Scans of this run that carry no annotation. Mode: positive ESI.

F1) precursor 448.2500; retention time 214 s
431.230:100 430.434:39 318.215:38 413.180:31 169.078:26 99.102:16 157.094:16 123.064:15 115.054:15 371.170:15 109.064:13 111.102:12 381.274:11 141.090:11

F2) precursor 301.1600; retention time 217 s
240.232:100 255.112:31 283.169:27 283.205:19 273.223:16 175.111:13 241.157:10 197.079:10 173.130:10 298.951:9

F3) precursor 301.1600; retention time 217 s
283.146:100 284.110:39 240.240:33 241.196:27 255.169:22 213.118:14 259.120:14 265.227:12 273.220:12 243.161:10 201.144:7 167.145:7 257.195:7 215.194:7

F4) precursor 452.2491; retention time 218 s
332.134:100 396.105:88 388.196:70 434.157:65 378.095:44 331.130:25 395.101:24 377.089:9 340.043:9 165.031:8 370.187:8 314.123:6 339.040:6 175.014:6

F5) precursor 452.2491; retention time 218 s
434.269:100 396.134:82 388.206:51 395.153:27 435.257:21 433.263:16 113.042:12 99.078:11 392.286:11 157.047:8 394.426:8 123.157:7 416.481:7 111.042:6

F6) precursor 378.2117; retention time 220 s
360.341:100 378.212:99 99.058:60 361.188:58 115.113:56 97.135:40 157.165:38 111.079:34 101.137:29 248.231:28 113.105:26 141.169:26 123.137:22 343.231:18

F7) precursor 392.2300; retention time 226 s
375.189:100 374.248:74 357.176:39 157.066:28 113.100:27 99.055:22 97.134:20 123.138:14 262.244:14 329.038:12 332.288:11 373.297:11 169.150:11 148.974:10

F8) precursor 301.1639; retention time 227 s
301.161:100 283.166:67 284.057:27 241.262:9 243.268:8 213.138:8 255.239:7 145.064:6 187.096:5 155.136:4 173.135:4 265.266:4 149.139:4 185.227:4

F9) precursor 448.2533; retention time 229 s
431.222:100 318.242:39 413.157:37 430.331:37 169.087:29 157.033:19 429.377:18 99.080:17 115.093:16 109.073:14 123.142:14 392.119:13 113.081:12 371.247:12

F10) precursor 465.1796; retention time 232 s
433.173:100 387.209:59 409.149:36 447.316:5 331.177:4 377.091:3

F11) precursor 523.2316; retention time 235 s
465.192:100 505.345:100 463.301:43 504.422:36 393.275:31 409.258:22 514.870:22 435.271:20 337.214:16 506.284:16 365.284:14 349.218:14 461.369:14 487.437:13

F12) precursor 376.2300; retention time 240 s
359.176:100 157.041:59 341.081:42 99.035:32 320.979:28 358.347:25 113.021:13 97.043:13 147.027:8 171.093:7 123.165:7 347.137:7 115.084:6 111.038:6

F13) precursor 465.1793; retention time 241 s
433.127:100 387.179:63 409.104:33 331.120:4 377.104:3 465.173:3 433.830:2

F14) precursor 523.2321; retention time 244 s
465.167:100 505.426:20 504.821:13 463.221:8 506.212:8 435.390:7 351.019:7 393.148:6 409.275:5 305.187:4 367.299:4 279.235:4 293.226:4 487.381:4

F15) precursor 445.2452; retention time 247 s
427.152:100 428.271:52 429.109:28 436.807:24 385.186:17 409.251:16 399.232:9 403.281:9 313.159:9 239.128:8 357.166:8 410.380:7 325.198:6 347.158:6

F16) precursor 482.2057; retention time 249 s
465.269:100 464.386:37 463.323:18 422.221:10 421.212:7 351.227:6 447.310:6 352.207:5 309.314:5 393.239:5 419.368:5 424.234:4 367.339:4 237.152:4

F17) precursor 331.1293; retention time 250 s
275.075:100 175.010:74 231.077:41 313.196:18 83.064:11 227.045:9 181.024:8 314.145:5 101.061:4 253.042:3 301.145:3 295.033:3 271.225:3

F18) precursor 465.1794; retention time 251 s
433.165:100 387.188:63 409.141:42 331.137:4 377.110:3

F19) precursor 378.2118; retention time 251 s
360.312:100 115.037:98 141.183:78 157.148:72 361.209:66 248.199:65 97.113:62 101.056:59 111.093:57 322.110:52 123.005:48 137.109:36 231.085:32 142.124:31

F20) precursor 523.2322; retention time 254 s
465.202:100 505.439:30 504.570:19 463.189:17 409.192:9 293.232:9 506.399:8 393.302:7 307.231:7 477.516:7 295.130:7 321.191:6 435.338:6 339.401:6

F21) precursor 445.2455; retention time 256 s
427.202:100 428.267:81 429.076:31 399.401:21 436.819:21 385.308:20 387.323:17 347.199:17 409.328:17 382.259:15 410.249:13 315.133:13 401.238:12 357.139:10

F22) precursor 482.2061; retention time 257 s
465.278:100 463.434:9 424.423:6 419.306:6 367.275:5 421.345:5 422.338:5 447.427:5 394.299:5 351.249:4 352.217:4 465.997:4 446.472:4 393.380:3

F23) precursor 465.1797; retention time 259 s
433.202:100 387.188:62 409.126:43 331.201:4 377.111:2

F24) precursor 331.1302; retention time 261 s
331.129:100 275.070:85 175.030:58 231.073:34 313.159:10 83.085:9 227.036:7 181.026:5 101.030:4 314.154:3 285.266:2 271.282:2

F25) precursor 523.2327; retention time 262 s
465.270:100 505.401:10 504.723:5 463.270:3 353.117:3 277.145:3 449.234:3 477.395:3 379.385:3 335.273:3 351.188:2 337.355:2 365.351:2

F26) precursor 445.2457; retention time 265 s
427.331:100 428.336:64 429.187:32 409.375:31 436.894:28 410.316:17 399.230:16 401.380:14 385.199:13 315.218:12 357.303:12 387.242:11 382.223:10 255.221:9

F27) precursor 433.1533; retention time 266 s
377.043:100 321.010:21 347.125:5 377.696:4 387.183:4 388.159:3 415.235:2 147.005:2

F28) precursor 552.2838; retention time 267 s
465.193:100 534.349:10 533.438:6 543.838:6 535.278:5 494.276:4 492.395:4 517.411:3 322.983:3 489.354:3 493.408:3 466.111:3 491.352:3 422.338:2

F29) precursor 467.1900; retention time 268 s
435.159:100 467.185:64 389.199:57 333.136:40 379.096:21 332.134:19 331.131:11 411.124:11 371.187:10 434.156:9 378.096:6 387.194:6 433.154:6 388.192:4

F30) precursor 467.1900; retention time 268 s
434.221:100 388.236:65 435.177:59 389.205:34 410.157:20 411.147:11 433.242:11 387.261:9 409.308:5 332.159:3 378.136:2

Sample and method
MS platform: LTQ Velos ETD
Study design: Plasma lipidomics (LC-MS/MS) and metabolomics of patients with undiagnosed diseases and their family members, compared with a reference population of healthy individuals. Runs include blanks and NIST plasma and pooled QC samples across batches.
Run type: pooled QC
Method: LC-MS/MS lipidomics, positive mode
Project: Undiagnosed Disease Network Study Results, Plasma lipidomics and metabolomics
